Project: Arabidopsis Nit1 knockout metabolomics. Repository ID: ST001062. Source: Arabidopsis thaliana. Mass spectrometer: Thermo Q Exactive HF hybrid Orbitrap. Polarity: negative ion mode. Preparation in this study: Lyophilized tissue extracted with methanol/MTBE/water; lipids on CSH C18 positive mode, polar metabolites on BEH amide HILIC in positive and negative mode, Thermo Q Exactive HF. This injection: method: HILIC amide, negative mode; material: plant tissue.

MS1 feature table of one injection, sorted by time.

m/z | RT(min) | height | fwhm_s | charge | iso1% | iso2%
197.8074 | 4.49 | 3.9e5 | 9 | - | - | -
195.8103 | 4.49 | 3.2e5 | 11 | - | - | -
204.0331 | 4.49 | 2.5e5 | 6 | - | - | -
132.8670 | 4.49 | 1.3e6 | 3 | - | - | -
160.0606 | 4.51 | 8.8e5 | 5 | 1 | 7 | -
83.0125 | 4.51 | 7.7e5 | 2 | - | - | -
142.0499 | 4.51 | 6.8e5 | 5 | - | - | -
83.0126 | 4.54 | 6.9e5 | 2 | - | - | -
128.9584 | 4.54 | 4.4e5 | 20 | - | - | -
186.1129 | 4.54 | 2.9e5 | 18 | - | - | -
147.0653 | 4.55 | 2.2e6 | 7 | - | - | -
132.8667 | 4.55 | 1.8e6 | 7 | - | - | -
72.9918 | 4.55 | 1.4e6 | 4 | 1 | 2 | -
565.1932 | 4.55 | 5.6e5 | 4 | 1 | 31 | -
299.0773 | 4.55 | 4.2e5 | 5 | 1 | 19 | -
162.8382 | 4.55 | 4.0e5 | 15 | - | - | -
160.8411 | 4.55 | 3.9e5 | 15 | - | - | -
115.0025 | 4.55 | 4.9e5 | 5 | - | - | -
581.1885 | 4.55 | 3.2e5 | 4 | 1 | 48 | 22
190.9278 | 4.56 | 2.6e5 | 16 | - | - | -
133.0495 | 4.58 | 9.1e5 | 5 | - | - | -
71.0125 | 4.59 | 1.3e6 | 2 | - | - | -
323.0984 | 4.59 | 9.6e5 | 6 | 1 | 14 | -
117.0181 | 4.59 | 8.8e5 | 3 | - | - | -
146.9649 | 4.59 | 6.3e5 | 9 | - | - | -
162.9390 | 4.59 | 4.2e5 | 8 | - | - | -
89.0231 | 4.59 | 8.4e5 | 9 | - | - | -
189.8574 | 4.59 | 3.4e5 | 11 | - | - | -
211.0279 | 4.59 | 3.2e5 | 4 | - | - | -
263.0158 | 4.59 | 2.9e5 | 14 | - | - | -
91.0024 | 4.60 | 1.8e6 | 17 | - | - | -
187.8603 | 4.61 | 5.0e5 | 11 | - | - | -
311.1350 | 4.62 | 2.2e6 | 7 | 1 | 14 | -
71.0125 | 4.62 | 1.9e6 | 3 | - | - | -
100.0028 | 4.62 | 1.8e6 | 2 | - | - | -
147.0652 | 4.62 | 1.8e6 | 2 | - | - | -
83.0125 | 4.62 | 8.3e5 | 2 | - | - | -
392.1928 | 4.62 | 4.9e5 | 5 | 1 | 21 | -
405.1883 | 4.62 | 4.6e5 | 5 | - | - | -
214.8796 | 4.62 | 3.1e5 | 8 | - | - | -
